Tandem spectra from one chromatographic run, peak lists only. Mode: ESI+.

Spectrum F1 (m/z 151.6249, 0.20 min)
n;mz;Relative intensity
1;58.069;32
2;68.984;49
3;72.047;8
4;72.082;13
5;82.017;12
6;84.083;100
7;86.995;34
8;88.993;9
9;98.976;28
10;100.026;11
11;105.005;26
12;110.011;25
13;110.976;17
14;112.077;10
15;114.130;50
16;115.135;13
17;116.987;8
18;118.923;10
19;128.021;39
20;128.990;8
21;136.931;12
22;141.141;19

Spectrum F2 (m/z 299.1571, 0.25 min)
n;mz;Relative intensity
1;83.051;10
2;84.083;18
3;101.061;24
4;109.077;42
5;110.071;23
6;122.073;17
7;130.088;10
8;135.094;12
9;151.088;11
10;163.088;36
11;181.099;17
12;184.099;10
13;197.093;11
14;198.988;11
15;199.108;53
16;199.145;17
17;209.130;40
18;243.172;100
19;255.146;11
20;256.132;12
21;297.145;10
22;299.161;58

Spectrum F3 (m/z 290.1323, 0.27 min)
n;mz;Relative intensity
1;70.066;11
2;84.083;25
3;86.061;11
4;87.047;19
5;111.056;12
6;116.072;11
7;126.055;10
8;130.088;15
9;137.068;9
10;144.067;16
11;146.094;77
12;147.096;11
13;163.086;13
14;166.063;16
15;168.083;11
16;175.086;10
17;182.096;10
18;194.093;9
19;199.109;10
20;212.104;13
21;272.123;14
22;290.135;100

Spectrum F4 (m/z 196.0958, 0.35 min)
n;mz;Relative intensity
1;83.050;5
2;84.081;5
3;94.066;5
4;96.047;100
5;101.062;11
6;107.051;10
7;126.056;12
8;133.080;10
9;134.061;5
10;135.045;5
11;148.080;6
12;152.072;8
13;168.963;4
14;174.975;5
15;194.166;6
16;196.098;6

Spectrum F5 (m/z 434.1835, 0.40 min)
n;mz;Relative intensity
1;72.082;6
2;127.088;16
3;159.060;10
4;169.099;46
5;201.071;28
6;202.078;6
7;235.060;8
8;240.172;12
9;257.198;6
10;267.183;6
11;272.143;11
12;289.170;8
13;304.115;7
14;323.159;15
15;347.155;7
16;374.166;6
17;375.154;5
18;392.181;16
19;393.186;6
20;416.181;8
21;417.164;10
22;434.189;100

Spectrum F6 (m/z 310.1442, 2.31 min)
n;mz;Relative intensity
1;84.082;15
2;100.024;35
3;105.001;10
4;115.054;5
5;146.028;100
6;147.116;7
7;156.887;5
8;242.925;5
9;278.942;7

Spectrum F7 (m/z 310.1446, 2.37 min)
n;mz;Relative intensity
1;86.992;5
2;100.023;20
3;101.026;3
4;102.019;2
5;105.001;4
6;124.082;2
7;135.084;2
8;138.105;2
9;146.029;100
10;147.030;5
11;148.027;2
12;162.094;2
13;252.915;3
14;253.145;2
15;270.921;2
16;278.946;2
17;310.149;39

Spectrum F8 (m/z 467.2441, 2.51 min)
n;mz;Relative intensity
1;70.066;2
2;84.083;5
3;129.103;2
4;130.087;3
5;136.077;2
6;252.172;6
7;296.159;4
8;318.217;8
9;320.205;2
10;320.239;2
11;362.207;22
12;363.210;3
13;377.259;2
14;379.238;2
15;380.220;3
16;412.186;2
17;423.196;2
18;423.263;6
19;424.267;2
20;425.243;9
21;426.239;3
22;467.251;100

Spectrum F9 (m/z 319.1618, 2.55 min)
n;mz;Relative intensity
1;84.080;6
2;95.061;2
3;101.063;2
4;119.062;16
5;123.082;2
6;133.103;2
7;145.101;2
8;145.134;2
9;172.085;2
10;173.103;2
11;201.107;4
12;202.020;3
13;219.115;74
14;220.118;8
15;230.018;3
16;238.039;2
17;253.205;2
18;266.038;2
19;273.165;2
20;284.043;2
21;317.157;2
22;319.166;100

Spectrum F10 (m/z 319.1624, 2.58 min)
n;mz;Relative intensity
1;83.051;3
2;105.071;3
3;107.051;5
4;110.072;3
5;112.114;3
6;119.061;14
7;122.098;4
8;132.082;3
9;156.079;3
10;184.008;3
11;212.923;3
12;215.137;4
13;219.114;69
14;220.120;8
15;221.118;4
16;232.166;3
17;244.120;3
18;248.023;5
19;281.093;3
20;319.166;100

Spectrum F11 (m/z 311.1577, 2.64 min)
n;mz;Relative intensity
1;84.082;10
2;101.061;4
3;112.040;13
4;120.081;5
5;147.093;4
6;149.105;5
7;161.034;4
8;193.097;28
9;200.920;4
10;201.065;4
11;205.106;4
12;209.129;27
13;210.136;4
14;211.110;24
15;212.096;6
16;213.128;4
17;236.127;4
18;251.121;4
19;255.055;4
20;293.148;5
21;309.184;28
22;311.161;100

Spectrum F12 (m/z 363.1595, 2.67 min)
n;mz;Relative intensity
1;84.084;9
2;145.067;4
3;216.085;5
4;236.076;5
5;241.071;7
6;256.887;4
7;261.116;7
8;305.159;44
9;306.164;6
10;363.164;100

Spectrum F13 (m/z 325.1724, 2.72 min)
n;mz;Relative intensity
1;83.051;2
2;84.083;1
3;100.080;1
4;101.061;1
5;108.084;1
6;110.075;1
7;124.064;2
8;125.072;4
9;126.056;6
10;134.099;1
11;162.056;1
12;163.088;1
13;165.104;1
14;189.103;1
15;207.114;24
16;208.115;3
17;225.125;30
18;226.125;3
19;289.149;1
20;307.167;9
21;308.172;1
22;325.177;100

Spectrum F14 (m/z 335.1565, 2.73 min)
n;mz;Relative intensity
1;84.082;8
2;95.058;5
3;120.084;7
4;129.105;7
5;130.089;7
6;135.056;16
7;136.060;5
8;147.093;5
9;173.072;4
10;189.100;8
11;192.118;6
12;225.136;6
13;235.109;100
14;236.114;20
15;262.932;6
16;333.154;6

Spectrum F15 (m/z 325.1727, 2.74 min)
n;mz;Relative intensity
1;82.070;1
2;83.051;1
3;95.059;1
4;98.096;1
5;101.061;3
6;122.074;1
7;124.064;2
8;125.073;4
9;126.056;8
10;151.089;2
11;163.087;2
12;170.091;1
13;175.091;1
14;189.104;1
15;207.114;21
16;208.118;2
17;225.125;33
18;226.129;4
19;227.133;1
20;307.166;8
21;308.173;1
22;325.177;100

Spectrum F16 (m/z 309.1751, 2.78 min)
n;mz;Relative intensity
1;84.080;14
2;109.078;19
3;110.071;25
4;120.083;14
5;131.062;11
6;131.087;11
7;136.072;13
8;147.093;19
9;182.084;10
10;209.130;100
11;210.133;18
12;218.105;10
13;251.136;11

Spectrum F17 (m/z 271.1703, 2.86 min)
n;mz;Relative intensity
1;84.082;23
2;107.050;100
3;108.056;18
4;112.113;62
5;113.072;13
6;118.043;7
7;121.066;21
8;132.059;9
9;135.049;20
10;135.080;7
11;147.048;9
12;150.070;57
13;151.073;13
14;155.120;47
15;163.078;26
16;165.091;31
17;191.071;34
18;192.074;9
19;201.056;8
20;206.122;8
21;229.046;16
22;229.204;9

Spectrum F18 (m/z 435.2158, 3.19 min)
n;mz;Relative intensity
1;70.068;5
2;84.081;5
3;120.082;11
4;129.105;5
5;130.087;7
6;146.060;4
7;201.083;6
8;257.098;6
9;277.119;4
10;297.066;4
11;297.121;5
12;332.157;5
13;349.189;5
14;352.120;4
15;361.191;4
16;371.173;4
17;387.088;4
18;435.221;100

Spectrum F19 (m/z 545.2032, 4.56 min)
n;mz;Relative intensity
1;130.087;7
2;253.194;6
3;393.212;11
4;409.185;11
5;411.223;22
6;411.293;11
7;412.230;12
8;429.230;17
9;429.300;45
10;430.246;8
11;430.310;7
12;447.240;22
13;448.251;12
14;465.242;7
15;491.172;9
16;509.187;18
17;527.197;35
18;528.200;16
19;529.206;8
20;542.263;9
21;543.332;100
22;545.209;12

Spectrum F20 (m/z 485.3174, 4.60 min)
n;mz;Relative intensity
1;105.069;6
2;109.106;9
3;119.086;11
4;121.102;10
5;123.119;6
6;133.104;7
7;135.117;7
8;145.107;6
9;147.086;6
10;147.118;11
11;163.151;8
12;171.117;10
13;173.133;9
14;174.135;6
15;175.150;10
16;189.166;21
17;203.182;11
18;215.183;6
19;219.140;9
20;221.193;6
21;420.019;6
22;485.325;100

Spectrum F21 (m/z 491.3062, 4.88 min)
n;mz;Relative intensity
1;84.081;22
2;128.072;18
3;128.109;18
4;130.087;15
5;166.160;16
6;183.187;24
7;189.130;13
8;210.150;13
9;255.171;74
10;256.173;19
11;327.196;20
12;342.208;14
13;360.218;13
14;377.244;13
15;389.208;14
16;404.228;25
17;405.236;21
18;447.238;28
19;455.291;18
20;465.254;28
21;473.301;100
22;474.305;27

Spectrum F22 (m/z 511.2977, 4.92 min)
n;mz;Relative intensity
1;95.087;3
2;154.084;3
3;296.903;3
4;301.218;2
5;415.219;3
6;417.231;2
7;427.200;3
8;429.228;4
9;447.245;12
10;465.251;14
11;466.262;4
12;467.268;2
13;483.262;6
14;511.303;100

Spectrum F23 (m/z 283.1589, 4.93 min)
n;mz;Relative intensity
1;81.071;12
2;95.086;17
3;105.071;17
4;109.102;15
5;119.086;12
6;131.089;12
7;135.119;12
8;143.055;13
9;159.118;11
10;161.134;12
11;172.082;15
12;181.091;14
13;188.103;23
14;190.096;12
15;191.107;13
16;197.110;29
17;203.106;12
18;205.103;14
19;206.114;30
20;215.121;58
21;224.125;100
22;233.131;11

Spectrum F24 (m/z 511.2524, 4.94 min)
n;mz;Relative intensity
1;107.085;7
2;135.082;6
3;157.100;9
4;161.131;6
5;355.260;8
6;415.221;6
7;427.192;11
8;429.232;22
9;430.246;11
10;447.241;53
11;448.252;8
12;465.252;100
13;465.754;12
14;466.257;20
15;467.263;11
16;473.256;6
17;474.255;10
18;474.759;12
19;483.263;24
20;484.264;15
21;493.243;9
22;511.260;24

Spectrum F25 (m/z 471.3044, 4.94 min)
n;mz;Relative intensity
1;95.088;7
2;107.087;10
3;135.119;9
4;147.117;9
5;159.118;15
6;161.136;12
7;175.151;8
8;187.149;7
9;189.166;7
10;191.144;12
11;355.265;27
12;356.268;7
13;411.221;17
14;429.231;43
15;430.236;8
16;431.277;100
17;432.280;25
18;437.274;8
19;446.277;15
20;447.245;88
21;448.244;26
22;465.248;11

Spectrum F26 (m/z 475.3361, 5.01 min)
n;mz;Relative intensity
1;107.087;64
2;109.103;64
3;119.087;51
4;121.103;47
5;131.004;41
6;133.104;76
7;145.103;79
8;149.135;73
9;160.121;63
10;161.133;80
11;173.134;60
12;175.151;73
13;187.149;40
14;201.167;95
15;202.168;45
16;206.931;49
17;219.140;42
18;219.174;100
19;223.140;41
20;331.213;40
21;439.323;94
22;473.324;84

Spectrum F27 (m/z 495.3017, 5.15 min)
n;mz;Relative intensity
1;122.063;2
2;271.206;2
3;397.271;2
4;447.251;2
5;453.276;3
6;464.246;4
7;495.308;100

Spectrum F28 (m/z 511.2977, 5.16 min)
n;mz;Relative intensity
1;107.087;2
2;123.082;2
3;157.101;3
4;159.121;5
5;173.133;3
6;175.149;4
7;185.133;3
8;187.149;5
9;199.150;3
10;205.160;3
11;217.163;2
12;437.301;3
13;465.247;4
14;509.313;7
15;511.304;100

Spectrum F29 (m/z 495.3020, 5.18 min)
n;mz;Relative intensity
1;133.101;1
2;147.113;1
3;188.963;1
4;447.243;7
5;453.263;1
6;465.252;8
7;466.256;1
8;467.258;1
9;483.257;1
10;495.308;100

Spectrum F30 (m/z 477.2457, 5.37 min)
n;mz;Relative intensity
1;135.120;5
2;145.104;5
3;159.115;4
4;173.135;7
5;174.139;4
6;335.226;4
7;393.238;5
8;395.232;11
9;413.242;29
10;414.245;5
11;431.248;89
12;432.250;18
13;433.251;6
14;449.259;100
15;450.264;30
16;451.261;6
17;453.257;4
18;465.253;9
19;475.336;6

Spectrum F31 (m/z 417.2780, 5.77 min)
n;mz;Relative intensity
1;91.055;1
2;107.087;1
3;119.087;19
4;120.090;2
5;135.082;3
6;417.283;100

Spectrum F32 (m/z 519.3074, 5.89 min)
n;mz;Relative intensity
1;121.102;2
2;136.923;5
3;449.258;6
4;461.306;11
5;462.316;3
6;467.267;3
7;519.313;100

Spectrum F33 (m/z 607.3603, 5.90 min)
n;mz;Relative intensity
1;267.205;5
2;549.354;7
3;607.368;100

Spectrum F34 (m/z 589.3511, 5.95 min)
n;mz;Relative intensity
1;79.056;9
2;97.104;12
3;107.087;31
4;109.067;6
5;113.061;12
6;121.102;25
7;125.098;55
8;139.116;7
9;143.107;9
10;149.098;54
11;167.108;100
12;168.112;8
13;185.118;39
14;186.122;7
15;297.173;6
16;299.152;6
17;351.217;13
18;357.280;19
19;358.287;8
20;369.227;8
21;415.282;11
22;416.282;7

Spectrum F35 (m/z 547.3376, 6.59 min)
n;mz;Relative intensity
1;489.341;13
2;490.345;4
3;547.345;100

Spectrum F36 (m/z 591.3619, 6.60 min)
n;mz;Relative intensity
1;533.364;100
2;534.367;61

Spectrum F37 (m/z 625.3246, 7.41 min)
n;mz;Relative intensity
1;289.944;1
2;331.956;1
3;351.962;2
4;393.971;3
5;413.979;2
6;415.975;2
7;455.988;2
8;475.994;3
9;477.990;5
10;540.007;13
11;541.006;3
12;558.017;4
13;622.028;100
14;623.032;26

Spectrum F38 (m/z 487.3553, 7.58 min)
n;mz;Relative intensity
1;263.045;5
2;264.050;4
3;319.109;13
4;370.861;3
5;375.175;12
6;431.233;3
7;487.361;100

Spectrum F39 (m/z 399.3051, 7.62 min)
n;mz;Relative intensity
1;202.128;5
2;319.196;11
3;338.205;6
4;399.308;100

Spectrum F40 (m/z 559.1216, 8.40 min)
n;mz;Relative intensity
1;226.952;100

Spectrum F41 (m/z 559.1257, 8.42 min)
n;mz;Relative intensity
1;301.058;2
2;357.070;2
3;559.131;100

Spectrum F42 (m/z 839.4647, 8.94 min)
n;mz;Relative intensity
1;383.171;53
2;479.254;54
3;567.308;100
4;655.333;78
5;751.427;87

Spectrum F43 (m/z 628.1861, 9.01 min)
n;mz;Relative intensity
1;73.049;24
2;184.888;12
3;223.067;44
4;224.064;14
5;225.044;19
6;281.054;12
7;284.816;11
8;285.008;35
9;299.063;58
10;301.065;11
11;355.074;100
12;356.075;30
13;357.062;18
14;359.025;42
15;371.107;18
16;429.092;12
17;625.040;12
18;625.315;14

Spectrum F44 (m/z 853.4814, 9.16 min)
n;mz;Relative intensity
1;80.949;4
2;184.890;4
3;295.150;6
4;479.259;5
5;480.266;4
6;581.319;3
7;705.358;4
8;751.412;4
9;765.433;4
10;853.490;100

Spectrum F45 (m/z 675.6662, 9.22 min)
n;mz;Relative intensity
1;83.088;6
2;95.088;4
3;97.104;5
4;109.103;5
5;111.118;6
6;121.103;9
7;123.120;12
8;125.098;6
9;125.134;6
10;135.119;8
11;139.116;4
12;149.137;8
13;170.154;5
14;177.168;6
15;184.890;6
16;226.219;7
17;240.239;6
18;303.306;11
19;321.317;23
20;322.322;7
21;338.343;100
22;339.346;31

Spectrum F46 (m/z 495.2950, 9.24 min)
n;mz;Relative intensity
1;184.890;18
2;284.820;6
3;302.833;5
4;495.302;100

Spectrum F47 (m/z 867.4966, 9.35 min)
n;mz;Relative intensity
1;137.064;3
2;400.726;4
3;581.321;3
4;583.343;4
5;595.333;3
6;669.338;4
7;779.451;3
8;867.506;100

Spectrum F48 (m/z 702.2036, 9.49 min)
n;mz;Relative intensity
1;73.048;15
2;149.046;9
3;184.890;13
4;223.065;42
5;224.062;12
6;225.045;20
7;281.053;19
8;285.011;26
9;297.081;7
10;299.066;19
11;300.062;10
12;341.019;12
13;342.018;8
14;355.072;100
15;356.073;30
16;357.065;14
17;359.027;25
18;361.024;7
19;371.099;20
20;372.104;11
21;429.089;16
22;445.114;6

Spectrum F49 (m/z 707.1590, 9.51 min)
n;mz;Relative intensity
1;123.084;1
2;284.820;1
3;297.089;1
4;302.061;1
5;355.068;2
6;356.068;2
7;357.069;2
8;358.072;1
9;359.038;1
10;361.026;1
11;707.168;100

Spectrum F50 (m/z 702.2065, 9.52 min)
n;mz;Relative intensity
1;73.049;29
2;80.950;25
3;107.972;14
4;206.895;15
5;223.066;57
6;224.065;19
7;266.998;25
8;281.049;23
9;284.817;15
10;285.015;39
11;286.010;23
12;297.081;18
13;299.060;49
14;341.023;16
15;355.072;100
16;356.073;69
17;357.066;53
18;358.069;16
19;359.030;26
20;360.030;16
21;371.102;31
22;372.095;14

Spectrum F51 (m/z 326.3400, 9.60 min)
n;mz;Relative intensity
1;115.966;9
2;116.973;4
3;184.892;4
4;210.886;7
5;212.878;4
6;215.893;14
7;217.890;5
8;220.869;9
9;228.893;8
10;233.902;15
11;235.894;4
12;239.882;5
13;243.891;11
14;261.894;11
15;263.896;6
16;326.342;100

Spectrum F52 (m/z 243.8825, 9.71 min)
n;mz;Relative intensity
1;83.062;6
2;107.061;10
3;115.967;5
4;116.975;5
5;124.089;100
6;133.976;10
7;148.089;10
8;165.115;9
9;184.890;6
10;185.085;5
11;192.875;12
12;210.885;7
13;212.881;5
14;220.870;4
15;228.900;11
16;230.875;8

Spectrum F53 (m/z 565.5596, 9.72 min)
n;mz;Relative intensity
1;80.949;5
2;281.296;22
3;282.281;100
4;283.282;15
5;299.306;25
6;300.313;9
7;309.328;13
8;310.313;97
9;311.316;20
10;327.339;23
11;328.340;6
12;562.411;5
13;563.373;5
14;565.568;6

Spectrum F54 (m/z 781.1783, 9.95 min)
n;mz;Relative intensity
1;223.067;3
2;225.052;1
3;281.053;1
4;284.815;1
5;285.014;2
6;299.070;1
7;300.063;2
8;301.058;2
9;342.769;1
10;355.073;4
11;356.070;3
12;357.068;5
13;359.032;2
14;360.024;1
15;361.028;2
16;371.101;2
17;372.108;1
18;373.097;2
19;417.042;2
20;431.083;2
21;446.122;1
22;781.185;100

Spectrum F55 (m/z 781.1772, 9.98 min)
n;mz;Relative intensity
1;73.051;2
2;149.048;2
3;223.062;2
4;283.051;2
5;285.013;2
6;285.816;2
7;299.063;3
8;301.060;2
9;302.056;2
10;341.016;1
11;344.019;2
12;355.072;5
13;356.078;4
14;357.068;8
15;359.035;2
16;361.033;2
17;371.097;2
18;372.103;2
19;375.070;2
20;429.089;1
21;431.094;2
22;781.186;100

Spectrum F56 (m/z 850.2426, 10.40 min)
n;mz;Relative intensity
1;223.065;25
2;224.066;7
3;225.046;7
4;281.052;12
5;285.010;14
6;297.083;7
7;299.063;34
8;300.065;11
9;341.018;10
10;355.071;100
11;356.072;35
12;357.071;15
13;359.030;33
14;360.035;10
15;361.026;6
16;371.103;41
17;372.103;13
18;373.096;9
19;429.092;20
20;430.088;13
21;445.120;14
22;446.120;6

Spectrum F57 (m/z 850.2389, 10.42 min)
n;mz;Relative intensity
1;167.057;8
2;223.067;27
3;225.045;9
4;281.054;15
5;285.010;15
6;299.065;38
7;300.063;9
8;301.061;8
9;341.018;13
10;355.072;100
11;356.071;43
12;357.070;28
13;359.031;34
14;360.029;18
15;361.028;9
16;371.101;47
17;372.105;10
18;373.094;10
19;415.040;8
20;429.091;26
21;430.090;9
22;445.120;15

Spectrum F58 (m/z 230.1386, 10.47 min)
n;mz;Relative intensity
1;107.061;12
2;118.968;8
3;119.978;7
4;120.965;5
5;128.963;4
6;148.088;100
7;149.087;9
8;150.068;8
9;172.087;7
10;189.113;5
11;230.142;54

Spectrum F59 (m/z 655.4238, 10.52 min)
n;mz;Relative intensity
1;123.044;2
2;125.025;2
3;211.095;2
4;255.130;2
5;271.111;2
6;417.247;3
7;418.238;2
8;445.274;23
9;446.273;6
10;460.296;78
11;461.298;24
12;462.304;6
13;655.432;100

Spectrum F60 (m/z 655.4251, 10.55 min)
n;mz;Relative intensity
1;117.968;4
2;181.084;3
3;193.090;3
4;193.120;3
5;197.079;4
6;203.106;3
7;219.104;3
8;255.139;3
9;295.149;3
10;323.151;5
11;443.298;3
12;445.272;22
13;446.279;7
14;460.296;78
15;461.299;24
16;655.433;100

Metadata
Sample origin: Mus musculus
MS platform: maXis
Study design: Tyrosine hydroxylase (TH)-expressing gut-associated neurons in mice were chemogenetically activated with an excitatory DREADD and C21, compared with control virus mice. Fecal samples were collected before and during treatment, and cecal contents at the end, for untargeted metabolomics.
Material: feces
Time: day 5 of C21
Genotype: TH-Cre
Treatment: activating DREADD virus with C21
